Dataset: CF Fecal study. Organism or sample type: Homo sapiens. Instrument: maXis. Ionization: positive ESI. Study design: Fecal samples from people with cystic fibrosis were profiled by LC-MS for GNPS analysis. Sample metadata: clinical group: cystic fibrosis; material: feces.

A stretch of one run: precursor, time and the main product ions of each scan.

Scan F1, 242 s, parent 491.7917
(133.0857, 85)
(166.0886, 16)
(175.0967, 17)
(177.1116, 100)
(188.1026, 21)
(199.1267, 16)
(210.1160, 31)
(221.1386, 61)
(232.1287, 23)
(243.1516, 25)
(254.1416, 18)
(265.1640, 25)
(276.1565, 16)
(309.1926, 12)
(458.7865, 13)
(472.2843, 21)
(473.2903, 17)
(480.8018, 28)
(481.2980, 13)
(483.2771, 69)
(483.7798, 23)
(491.7879, 24)

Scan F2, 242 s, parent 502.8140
(102.0665, 12)
(124.0815, 11)
(133.0861, 87)
(155.0982, 27)
(166.0919, 15)
(175.0992, 11)
(177.1118, 100)
(188.1031, 21)
(199.1247, 29)
(210.1168, 12)
(221.1373, 77)
(232.1265, 13)
(243.1514, 37)
(254.1417, 13)
(265.1639, 24)
(276.1556, 13)
(287.1789, 11)
(309.1950, 10)
(353.2142, 20)
(494.3023, 22)
(494.8000, 12)
(502.8120, 11)

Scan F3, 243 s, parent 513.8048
(102.0671, 13)
(133.0856, 100)
(144.0753, 14)
(166.0893, 23)
(177.1111, 49)
(188.1019, 28)
(210.1165, 31)
(221.1389, 35)
(232.1306, 34)
(254.1418, 27)
(265.1649, 17)
(276.1549, 27)
(494.3024, 23)
(494.8008, 17)
(502.8139, 53)
(503.3149, 27)
(503.8149, 19)
(505.2921, 84)
(505.7934, 42)
(506.2947, 22)
(511.3250, 27)
(513.8031, 49)

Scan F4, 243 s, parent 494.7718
(102.0677, 6)
(124.0805, 7)
(131.0696, 7)
(133.0861, 84)
(134.0896, 5)
(146.0932, 10)
(155.0988, 34)
(159.1007, 6)
(166.0899, 13)
(175.0955, 13)
(177.1116, 100)
(186.1204, 7)
(199.1244, 39)
(221.1379, 48)
(222.1391, 7)
(232.1303, 7)
(243.1521, 21)
(265.1662, 19)
(283.1772, 6)
(353.2163, 9)
(483.7763, 7)
(494.7742, 16)

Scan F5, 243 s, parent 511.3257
(124.0796, 13)
(133.0854, 76)
(144.0765, 13)
(166.0894, 28)
(177.1119, 71)
(188.1031, 21)
(199.1243, 17)
(210.1159, 16)
(221.1371, 32)
(232.1284, 26)
(243.1534, 22)
(254.1412, 40)
(265.1644, 17)
(276.1544, 18)
(295.6913, 14)
(494.2988, 26)
(494.8013, 20)
(502.8129, 94)
(503.3146, 39)
(505.2912, 100)
(505.7915, 31)
(511.3290, 26)

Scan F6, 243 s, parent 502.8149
(102.0680, 15)
(111.0714, 10)
(117.0917, 10)
(124.0812, 13)
(133.0855, 90)
(144.0752, 14)
(155.0964, 14)
(177.1117, 100)
(178.1140, 11)
(188.1037, 26)
(199.1260, 39)
(210.1166, 14)
(221.1378, 54)
(232.1269, 26)
(239.1478, 10)
(243.1501, 29)
(254.1435, 24)
(265.1654, 13)
(309.1890, 11)
(353.2203, 10)
(397.2405, 10)
(494.3031, 13)

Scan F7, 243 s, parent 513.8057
(124.0817, 17)
(133.0860, 100)
(144.0770, 24)
(155.0994, 19)
(166.0903, 31)
(177.1118, 88)
(188.1013, 46)
(199.1268, 16)
(210.1157, 35)
(221.1384, 38)
(232.1271, 45)
(243.1511, 24)
(254.1407, 33)
(276.1577, 20)
(298.1703, 19)
(494.3009, 22)
(502.8121, 67)
(503.3155, 23)
(505.2920, 72)
(505.7934, 34)
(506.2962, 23)
(513.8041, 51)

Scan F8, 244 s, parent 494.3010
(102.0680, 16)
(131.0690, 13)
(133.0856, 89)
(146.0912, 18)
(155.0993, 46)
(164.1025, 12)
(168.1053, 12)
(175.0935, 14)
(177.1120, 100)
(178.1136, 12)
(199.1246, 78)
(201.1135, 8)
(221.1374, 57)
(222.1425, 8)
(243.1499, 30)
(254.1402, 10)
(263.1447, 8)
(265.1647, 26)
(309.1884, 10)
(353.2177, 8)
(371.2210, 10)
(483.2777, 9)

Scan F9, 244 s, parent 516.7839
(133.0849, 97)
(144.0770, 14)
(146.0920, 18)
(155.0982, 67)
(166.0898, 25)
(177.1123, 100)
(178.1138, 19)
(188.1017, 15)
(190.1189, 12)
(199.1246, 53)
(210.1177, 16)
(221.1383, 52)
(232.1288, 17)
(243.1491, 37)
(265.1653, 24)
(353.2186, 14)
(505.2915, 34)
(505.7929, 22)
(506.2926, 13)
(513.8042, 13)
(514.3056, 16)
(516.7803, 39)

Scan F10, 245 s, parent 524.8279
(102.0671, 27)
(133.0862, 100)
(146.0906, 14)
(155.0995, 15)
(166.0879, 11)
(175.0950, 18)
(177.1122, 90)
(188.1024, 19)
(199.1239, 23)
(210.1151, 17)
(221.1389, 55)
(232.1284, 15)
(243.1519, 31)
(252.1690, 11)
(254.1402, 23)
(265.1642, 20)
(276.1533, 11)
(309.1934, 17)
(397.2377, 12)
(516.3163, 20)
(516.8190, 9)
(524.8252, 31)

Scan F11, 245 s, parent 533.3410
(102.0678, 23)
(133.0859, 100)
(166.0899, 15)
(177.1108, 59)
(188.1026, 20)
(199.1214, 19)
(210.1151, 45)
(221.1385, 60)
(230.1535, 15)
(232.1291, 45)
(243.1517, 21)
(254.1427, 31)
(276.1552, 32)
(516.3106, 25)
(516.8173, 18)
(524.8258, 91)
(525.3248, 43)
(525.8298, 17)
(527.3040, 67)
(527.8054, 46)
(528.3071, 16)
(533.3362, 39)

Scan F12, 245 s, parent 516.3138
(102.0680, 23)
(117.0893, 11)
(124.0803, 21)
(133.0850, 100)
(134.0893, 19)
(146.0905, 14)
(155.0986, 60)
(166.0881, 16)
(168.1079, 10)
(175.0972, 10)
(177.1116, 86)
(178.1152, 11)
(199.1243, 65)
(219.1220, 12)
(221.1384, 62)
(222.1412, 13)
(243.1522, 24)
(265.1638, 14)
(283.1757, 11)
(287.1781, 19)
(309.1921, 17)
(371.2239, 13)

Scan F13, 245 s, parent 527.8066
(102.0663, 18)
(133.0853, 100)
(144.0750, 13)
(155.0998, 13)
(166.0895, 17)
(175.0974, 9)
(177.1114, 62)
(188.1021, 47)
(199.1251, 25)
(210.1154, 43)
(219.1193, 12)
(221.1373, 44)
(232.1290, 32)
(243.1503, 15)
(254.1440, 14)
(265.1662, 24)
(276.1547, 10)
(283.1770, 9)
(309.1900, 12)
(349.1761, 9)
(516.8176, 11)
(525.3208, 17)

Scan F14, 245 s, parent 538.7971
(102.0668, 17)
(117.0900, 14)
(124.0803, 14)
(131.0690, 12)
(133.0858, 88)
(155.0993, 17)
(166.0881, 16)
(177.1120, 100)
(188.1029, 15)
(199.1249, 32)
(210.1153, 23)
(221.1376, 38)
(232.1270, 22)
(243.1539, 32)
(254.1413, 35)
(265.1653, 25)
(527.3026, 31)
(527.8041, 57)
(528.3076, 20)
(535.8184, 28)
(536.3193, 34)
(538.7971, 100)

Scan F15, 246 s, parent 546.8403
(102.0670, 11)
(117.0916, 6)
(124.0795, 19)
(131.0688, 10)
(133.0859, 100)
(146.0930, 6)
(155.0987, 8)
(166.0906, 13)
(175.0962, 8)
(177.1114, 48)
(188.1013, 17)
(199.1241, 14)
(210.1163, 10)
(221.1379, 37)
(232.1266, 14)
(243.1492, 17)
(265.1644, 18)
(274.1780, 7)
(317.7019, 7)
(353.2170, 10)
(538.3251, 12)
(546.8364, 16)

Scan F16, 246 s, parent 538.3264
(102.0668, 12)
(124.0797, 9)
(133.0856, 100)
(134.0904, 7)
(155.0979, 33)
(166.0909, 8)
(168.1055, 11)
(175.0966, 9)
(177.1118, 86)
(178.1162, 10)
(199.1248, 37)
(219.1217, 11)
(221.1362, 60)
(222.1385, 9)
(243.1505, 21)
(254.1407, 7)
(265.1659, 18)
(287.1766, 8)
(309.1911, 17)
(527.8052, 10)
(535.8204, 12)
(536.3134, 8)

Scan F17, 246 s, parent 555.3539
(102.0645, 20)
(124.0790, 33)
(133.0855, 95)
(166.0892, 23)
(177.1106, 93)
(188.1030, 30)
(210.1165, 24)
(221.1371, 28)
(229.1548, 28)
(230.1534, 17)
(232.1256, 49)
(265.1659, 32)
(276.1554, 32)
(295.6930, 17)
(309.1921, 17)
(342.1967, 17)
(546.8390, 100)
(547.3389, 70)
(547.8413, 29)
(549.3146, 79)
(549.8136, 51)
(555.3526, 88)

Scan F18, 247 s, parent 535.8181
(102.0700, 21)
(111.0716, 9)
(117.0871, 8)
(124.0804, 15)
(133.0857, 55)
(134.0895, 8)
(146.0930, 8)
(155.0983, 22)
(177.1120, 100)
(199.1241, 30)
(221.1375, 55)
(243.1513, 26)
(253.1376, 8)
(263.1376, 7)
(265.1642, 29)
(283.1743, 18)
(287.1745, 20)
(309.1886, 9)
(327.1977, 9)
(353.2091, 9)
(524.8238, 9)
(527.7917, 11)

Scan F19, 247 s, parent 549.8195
(102.0662, 15)
(124.0800, 15)
(133.0856, 100)
(134.0889, 13)
(144.0767, 20)
(166.0877, 27)
(177.1107, 71)
(188.1020, 22)
(199.1244, 15)
(210.1158, 30)
(221.1389, 20)
(222.1369, 13)
(232.1292, 26)
(243.1494, 25)
(254.1422, 11)
(265.1619, 20)
(276.1497, 20)
(283.1731, 16)
(295.6897, 14)
(320.1765, 10)
(546.8386, 11)
(547.3416, 11)

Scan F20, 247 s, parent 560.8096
(133.0853, 100)
(144.0775, 29)
(146.0943, 18)
(155.0988, 17)
(164.1044, 12)
(177.1118, 77)
(178.1156, 22)
(188.1045, 12)
(199.1251, 57)
(210.1184, 14)
(221.1387, 58)
(232.1278, 20)
(243.1492, 23)
(254.1431, 11)
(265.1652, 22)
(353.2107, 16)
(549.3187, 18)
(549.8159, 17)
(557.8311, 23)
(558.3290, 29)
(558.8343, 12)
(560.8115, 53)

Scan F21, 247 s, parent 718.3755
(120.0815, 11)
(155.0787, 11)
(263.1379, 100)
(264.1416, 28)
(265.1445, 7)
(318.1430, 9)
(323.1742, 21)
(333.6594, 9)
(434.2724, 7)
(462.2639, 12)
(533.3015, 9)
(585.3006, 25)
(586.3072, 10)
(656.3411, 6)
(718.3847, 8)

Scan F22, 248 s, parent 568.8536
(102.0689, 18)
(124.0803, 15)
(133.0854, 100)
(134.0878, 9)
(177.1116, 67)
(188.0992, 14)
(199.1255, 23)
(210.1158, 14)
(221.1364, 44)
(222.1430, 12)
(230.1507, 12)
(232.1264, 12)
(243.1516, 14)
(254.1393, 10)
(265.1654, 24)
(276.1533, 9)
(295.6910, 12)
(309.1876, 11)
(353.2169, 12)
(397.2404, 10)
(560.3358, 12)
(568.8555, 28)

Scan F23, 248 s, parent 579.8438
(102.0672, 8)
(133.0852, 46)
(144.0772, 14)
(166.0879, 8)
(177.1123, 42)
(188.1012, 10)
(210.1161, 11)
(221.1380, 18)
(232.1282, 10)
(254.1408, 19)
(265.1631, 8)
(568.8522, 28)
(569.3536, 29)
(569.8525, 15)
(571.3279, 39)
(571.8298, 27)
(572.3290, 11)
(572.8286, 8)
(577.3671, 41)
(577.8707, 19)
(578.3337, 9)
(579.8423, 100)

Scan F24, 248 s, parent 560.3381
(102.0666, 9)
(111.0734, 7)
(124.0795, 15)
(133.0854, 100)
(155.0981, 37)
(168.1083, 8)
(175.0972, 10)
(177.1118, 99)
(186.1176, 8)
(199.1257, 45)
(221.1369, 57)
(239.1456, 11)
(243.1517, 28)
(244.1531, 9)
(265.1635, 42)
(266.1666, 8)
(287.1783, 8)
(309.1887, 21)
(549.3212, 10)
(549.8209, 8)
(557.8317, 18)
(558.3315, 10)

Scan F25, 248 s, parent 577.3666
(102.0678, 24)
(124.0805, 16)
(131.0684, 15)
(133.0855, 100)
(144.0752, 18)
(166.0884, 20)
(177.1115, 63)
(188.1041, 11)
(199.1236, 12)
(221.1375, 35)
(232.1286, 29)
(254.1397, 14)
(265.1657, 12)
(276.1570, 19)
(317.7036, 12)
(560.3451, 16)
(568.8512, 52)
(569.3539, 56)
(569.8558, 14)
(571.3274, 59)
(571.8262, 28)
(577.3653, 88)

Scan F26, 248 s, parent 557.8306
(102.0667, 26)
(124.0797, 19)
(131.0745, 11)
(133.0852, 69)
(134.0889, 16)
(155.0982, 22)
(177.1114, 100)
(178.1158, 10)
(188.1029, 9)
(199.1241, 38)
(210.1176, 9)
(219.1212, 10)
(221.1394, 56)
(232.1270, 17)
(243.1501, 30)
(254.1431, 13)
(265.1648, 46)
(266.1667, 13)
(283.1699, 11)
(298.1690, 9)
(397.2420, 9)
(557.8296, 10)

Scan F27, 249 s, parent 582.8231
(102.0683, 11)
(133.0848, 100)
(134.0875, 15)
(155.0990, 19)
(168.1032, 12)
(177.1119, 86)
(178.1173, 11)
(188.1013, 17)
(199.1220, 22)
(210.1173, 15)
(221.1374, 39)
(229.1561, 15)
(243.1513, 29)
(265.1675, 28)
(276.1531, 27)
(287.1760, 16)
(571.3288, 22)
(571.8314, 27)
(579.2971, 13)
(579.8452, 26)
(580.3412, 35)
(582.8212, 41)

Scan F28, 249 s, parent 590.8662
(102.0673, 9)
(124.0798, 10)
(133.0856, 100)
(134.0884, 12)
(144.0780, 8)
(146.0935, 8)
(177.1119, 53)
(179.1261, 8)
(188.1006, 13)
(210.1152, 11)
(221.1396, 27)
(230.1507, 9)
(232.1293, 12)
(243.1515, 15)
(254.1432, 11)
(265.1663, 15)
(276.1549, 8)
(295.6882, 15)
(397.2407, 9)
(582.8503, 13)
(583.3608, 8)
(590.8648, 26)

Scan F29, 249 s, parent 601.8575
(133.0855, 84)
(144.0784, 17)
(166.0903, 11)
(175.0972, 17)
(177.1106, 38)
(199.1220, 16)
(210.1135, 15)
(221.1350, 17)
(232.1290, 13)
(254.1407, 17)
(265.1634, 17)
(276.1541, 14)
(320.1832, 11)
(590.8674, 26)
(591.3637, 38)
(591.8770, 16)
(593.3433, 31)
(593.8456, 30)
(594.3437, 16)
(599.3807, 45)
(599.8826, 72)
(601.8563, 100)

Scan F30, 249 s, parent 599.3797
(102.0686, 16)
(124.0812, 22)
(131.0701, 16)
(133.0857, 92)
(144.0751, 48)
(166.0889, 15)
(177.1121, 62)
(199.1222, 22)
(221.1379, 20)
(243.1575, 14)
(254.1439, 15)
(265.1638, 17)
(276.1517, 16)
(283.1807, 23)
(295.6862, 14)
(317.7021, 14)
(590.8647, 56)
(591.3664, 35)
(591.8714, 23)
(593.3452, 54)
(593.8481, 32)
(599.3779, 100)

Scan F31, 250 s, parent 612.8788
(124.0819, 16)
(133.0856, 100)
(134.0882, 7)
(144.0752, 11)
(155.0991, 11)
(177.1113, 42)
(178.1217, 9)
(199.1244, 14)
(210.1170, 8)
(221.1371, 21)
(230.1498, 9)
(232.1246, 12)
(243.1487, 31)
(252.1637, 9)
(254.1402, 17)
(265.1633, 17)
(274.1781, 8)
(276.1533, 17)
(342.1916, 8)
(569.3469, 9)
(604.8724, 8)
(612.8799, 17)

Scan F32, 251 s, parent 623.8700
(133.0851, 25)
(166.0871, 10)
(177.1112, 18)
(188.1027, 3)
(221.1390, 4)
(254.1410, 5)
(265.1633, 6)
(276.1582, 4)
(455.9891, 3)
(477.9858, 6)
(540.0038, 8)
(558.0200, 6)
(612.8818, 12)
(613.3896, 11)
(613.8799, 5)
(615.3573, 8)
(615.8557, 6)
(616.3569, 4)
(621.3916, 13)
(621.8914, 23)
(622.0287, 100)
(623.8688, 28)

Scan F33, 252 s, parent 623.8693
(124.0803, 8)
(133.0861, 28)
(134.0874, 4)
(175.0960, 7)
(177.1111, 17)
(183.1093, 5)
(199.1262, 7)
(221.1387, 11)
(243.1472, 9)
(265.1663, 12)
(289.1593, 5)
(293.1924, 4)
(353.2137, 4)
(413.9741, 4)
(475.9955, 6)
(477.9858, 5)
(540.0023, 12)
(553.2472, 4)
(621.3884, 7)
(621.8921, 4)
(622.0300, 100)
(623.8709, 7)

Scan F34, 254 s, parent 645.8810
(133.0862, 6)
(144.0732, 5)
(177.1122, 15)
(221.1425, 6)
(283.1760, 5)
(309.1960, 5)
(333.0618, 100)
(334.0683, 18)
(335.0628, 9)
(353.2173, 5)
(377.1525, 8)
(441.2673, 6)
(466.1635, 5)
(644.0134, 13)
(644.3144, 5)

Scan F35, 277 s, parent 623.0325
(204.9732, 16)
(229.9215, 17)
(287.9436, 22)
(290.0027, 23)
(292.9273, 28)
(299.1382, 27)
(311.9532, 27)
(331.9561, 29)
(351.9660, 25)
(373.9614, 26)
(393.9667, 52)
(413.9778, 32)
(415.9745, 25)
(455.9888, 24)
(475.9941, 40)
(477.9872, 27)
(540.0058, 100)
(541.0110, 51)
(558.0189, 33)
(621.3077, 18)
(623.0333, 85)

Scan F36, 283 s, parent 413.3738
(98.0964, 4)
(114.1303, 4)
(121.1053, 7)
(124.9902, 4)
(159.1135, 6)
(182.1904, 82)
(183.1917, 27)
(199.2160, 89)
(200.2195, 23)
(396.3544, 4)
(413.3726, 100)

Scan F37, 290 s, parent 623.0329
(204.9758, 42)
(206.9686, 30)
(208.0953, 27)
(287.9479, 21)
(289.9386, 23)
(309.9501, 28)
(331.9554, 23)
(333.1764, 38)
(351.9674, 26)
(393.9764, 31)
(395.9699, 21)
(413.9780, 71)
(455.9830, 64)
(475.9945, 50)
(477.9886, 78)
(540.0052, 100)
(540.9941, 27)
(558.0101, 58)
(623.0302, 93)

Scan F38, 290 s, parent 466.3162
(110.0709, 95)
(139.1111, 27)
(143.0874, 45)
(145.1000, 34)
(156.0806, 65)
(159.1142, 43)
(213.1628, 49)
(225.1614, 30)
(325.2529, 73)
(337.2521, 28)
(343.2598, 42)
(412.2841, 100)
(413.2869, 75)
(415.3177, 49)
(420.3217, 63)
(430.2957, 52)
(433.3338, 34)
(448.3057, 55)

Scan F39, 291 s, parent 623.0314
(103.0077, 22)
(125.9917, 49)
(208.0988, 25)
(265.9453, 33)
(289.9463, 30)
(333.1790, 46)
(351.9513, 39)
(354.9525, 30)
(393.9708, 46)
(413.9820, 31)
(452.2168, 21)
(457.9906, 32)
(475.9926, 25)
(477.9883, 64)
(478.9880, 21)
(540.0013, 81)
(558.0210, 28)
(619.4258, 24)
(623.0318, 100)

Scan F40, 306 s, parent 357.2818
(95.0838, 7)
(109.1005, 5)
(116.0698, 8)
(119.0845, 8)
(121.1006, 7)
(133.0997, 8)
(135.1168, 7)
(145.1003, 5)
(147.1185, 7)
(158.0900, 7)
(161.0979, 5)
(175.1138, 8)
(189.1649, 8)
(207.1355, 5)
(215.1758, 5)
(231.1776, 5)
(243.2111, 5)
(275.1974, 10)
(340.2504, 7)
(340.2851, 5)
(355.2332, 6)
(357.2833, 100)

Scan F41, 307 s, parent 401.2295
(145.1004, 6)
(175.1487, 5)
(383.2871, 11)
(401.2290, 100)

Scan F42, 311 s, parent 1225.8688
(337.2524, 6)
(355.2661, 96)
(356.2677, 48)
(357.2697, 5)
(373.2770, 100)
(373.9075, 4)
(374.2786, 74)
(375.2807, 9)
(391.2842, 14)
(392.2875, 4)
(799.5705, 5)
(817.5855, 96)
(818.5885, 77)
(819.5895, 33)
(820.5922, 4)

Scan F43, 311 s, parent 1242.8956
(355.2637, 44)
(356.2662, 10)
(373.2744, 100)
(374.2766, 23)
(375.2785, 4)
(391.2848, 12)
(392.2862, 3)
(426.3221, 62)
(427.3248, 18)
(431.2775, 11)
(799.5699, 3)
(817.5829, 21)
(818.5863, 12)
(834.6097, 65)
(835.6131, 31)
(836.6156, 10)
(839.5625, 7)

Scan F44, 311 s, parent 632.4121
(123.0842, 7)
(145.1036, 10)
(227.1363, 7)
(227.1790, 7)
(243.1747, 8)
(245.1503, 8)
(337.2478, 8)
(355.2631, 100)
(356.2689, 35)
(357.2740, 8)
(358.2707, 6)
(373.2724, 32)
(374.2784, 8)
(429.2357, 9)
(447.2407, 26)
(448.2444, 9)
(465.2535, 56)
(466.2517, 20)
(483.2652, 17)
(623.3987, 6)
(623.8986, 13)
(632.4154, 9)

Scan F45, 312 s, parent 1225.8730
(355.2653, 84)
(356.2675, 25)
(373.2766, 100)
(374.2782, 43)
(375.2803, 5)
(391.2847, 7)
(817.5865, 80)
(818.5886, 57)
(819.5898, 14)

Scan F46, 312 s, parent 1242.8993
(355.2633, 39)
(356.2661, 11)
(373.2739, 100)
(374.2774, 26)
(391.2848, 15)
(392.2868, 4)
(426.3216, 76)
(427.3247, 17)
(431.2778, 19)
(799.5692, 3)
(817.5836, 25)
(818.5840, 15)
(819.5885, 4)
(834.6094, 64)
(835.6133, 33)
(836.6127, 10)
(839.5632, 10)

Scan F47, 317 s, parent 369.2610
(95.0851, 6)
(114.0904, 4)
(132.0128, 6)
(199.1444, 3)
(239.1769, 4)
(307.2178, 3)
(310.1829, 13)
(324.1935, 4)
(353.2516, 7)
(355.2565, 7)
(367.2525, 9)
(369.2609, 100)

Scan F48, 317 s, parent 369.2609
(111.0257, 6)
(132.0106, 10)
(173.1297, 9)
(189.1688, 5)
(310.1818, 10)
(324.1951, 6)
(325.2056, 6)
(355.2682, 7)
(367.2456, 10)
(369.2602, 100)

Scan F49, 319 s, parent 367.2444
(365.2352, 5)
(367.2454, 100)

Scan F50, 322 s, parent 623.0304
(125.9913, 16)
(134.0612, 48)
(245.9337, 28)
(246.9237, 28)
(270.9773, 17)
(331.9552, 28)
(351.9625, 47)
(352.9378, 24)
(393.9668, 19)
(411.9744, 24)
(413.9749, 23)
(415.9694, 53)
(455.9880, 26)
(456.9874, 35)
(457.9862, 29)
(475.9922, 27)
(477.9857, 34)
(540.0054, 58)
(540.0698, 18)
(558.0178, 46)
(621.4161, 96)
(623.0290, 100)

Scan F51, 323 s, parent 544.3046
(103.0382, 5)
(162.1122, 100)
(163.1143, 9)
(280.1733, 16)
(341.1871, 8)
(449.2679, 9)
(485.2293, 7)
(506.3289, 9)
(544.3043, 39)

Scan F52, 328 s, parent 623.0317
(285.9520, 41)
(289.9398, 54)
(309.9411, 22)
(329.9588, 55)
(331.9508, 22)
(351.9540, 40)
(353.9496, 24)
(371.9685, 49)
(373.9662, 29)
(393.9693, 27)
(413.9796, 30)
(415.9723, 35)
(455.9843, 25)
(457.9763, 26)
(475.9954, 41)
(477.9926, 44)
(478.9807, 31)
(538.0254, 29)
(540.0035, 69)
(541.0175, 27)
(558.0152, 36)
(623.0311, 100)

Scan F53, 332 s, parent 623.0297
(125.9895, 42)
(159.0792, 25)
(245.9378, 42)
(291.9434, 45)
(309.9472, 44)
(331.9510, 36)
(349.9608, 37)
(393.9695, 41)
(415.9709, 34)
(455.9831, 40)
(475.9925, 38)
(477.9884, 50)
(540.0057, 70)
(540.9988, 58)
(623.0256, 100)

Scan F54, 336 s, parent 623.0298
(185.9464, 38)
(280.2654, 25)
(290.9297, 66)
(299.2581, 38)
(331.9528, 35)
(393.9789, 39)
(413.9737, 79)
(415.9756, 63)
(475.9898, 38)
(477.9890, 27)
(540.0040, 48)
(558.0184, 41)
(585.2225, 41)
(585.3517, 32)
(623.0329, 100)

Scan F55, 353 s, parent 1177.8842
(339.2679, 10)
(357.2815, 100)
(357.8993, 5)
(358.2835, 69)
(359.2852, 10)
(375.2898, 22)
(376.2923, 5)
(393.2993, 7)
(749.5692, 5)
(767.5806, 5)
(785.5949, 64)
(786.5978, 52)
(787.5979, 16)

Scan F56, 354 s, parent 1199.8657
(357.2777, 6)
(415.2823, 100)
(416.2849, 29)
(417.2877, 3)
(433.2929, 14)
(434.2955, 4)
(807.5742, 36)
(808.5768, 19)
(809.5788, 4)

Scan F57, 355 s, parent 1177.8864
(175.1478, 3)
(195.1380, 3)
(215.1793, 4)
(243.2098, 3)
(321.2570, 4)
(339.2680, 17)
(340.2710, 3)
(357.2816, 100)
(357.9008, 7)
(358.2841, 75)
(359.2852, 12)
(375.2892, 35)
(376.2917, 7)
(393.2997, 10)
(749.5709, 8)
(750.5737, 4)
(767.5822, 7)
(768.5843, 3)
(785.5952, 71)
(786.5980, 58)
(787.5989, 22)
(788.6020, 3)

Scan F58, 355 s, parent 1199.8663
(357.2777, 8)
(415.2820, 100)
(416.2855, 25)
(417.2883, 4)
(433.2919, 18)
(434.2937, 4)
(807.5745, 36)
(808.5758, 19)
(809.5826, 4)

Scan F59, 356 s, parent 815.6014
(175.1493, 6)
(213.1620, 9)
(227.1432, 7)
(247.1669, 5)
(259.1679, 5)
(275.1956, 7)
(319.2418, 8)
(327.2328, 6)
(337.2505, 12)
(357.2774, 26)
(358.2831, 9)
(369.2781, 100)
(370.2808, 38)
(371.2844, 6)
(387.2891, 87)
(388.2914, 26)
(389.2926, 7)
(405.2983, 35)
(406.3038, 7)
(419.1875, 5)
(423.3086, 16)
(815.6029, 8)

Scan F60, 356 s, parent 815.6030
(159.1183, 5)
(227.1413, 5)
(259.1709, 5)
(275.2012, 7)
(319.2424, 5)
(337.2530, 10)
(355.2665, 6)
(357.2782, 23)
(358.2880, 7)
(369.2786, 100)
(370.2831, 34)
(371.2845, 7)
(387.2884, 73)
(388.2931, 20)
(393.2614, 5)
(405.3004, 21)
(406.2997, 11)
(411.2017, 5)
(419.1925, 5)
(421.1896, 5)
(423.3099, 6)
(459.3489, 7)

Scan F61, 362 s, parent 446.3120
(121.0987, 8)
(136.0619, 100)
(137.0625, 11)
(139.1146, 4)
(446.3109, 79)

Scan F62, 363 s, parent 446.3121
(109.1032, 8)
(136.0618, 100)
(137.0623, 10)
(166.0509, 7)
(232.1489, 9)
(366.3015, 10)
(430.2956, 14)
(444.3733, 5)
(446.3123, 76)

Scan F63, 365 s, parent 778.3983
(122.0590, 4)
(134.0599, 5)
(140.0694, 9)
(152.0697, 20)
(170.0807, 5)
(188.0921, 9)
(206.1019, 3)
(220.0352, 8)
(276.0619, 6)
(294.0718, 8)
(313.2731, 100)
(314.2777, 12)
(350.1443, 4)
(514.2942, 6)
(515.2946, 4)
(532.3030, 20)
(533.3032, 6)
(562.3120, 4)
(742.3763, 9)
(743.3792, 4)
(760.3867, 10)
(778.3974, 66)
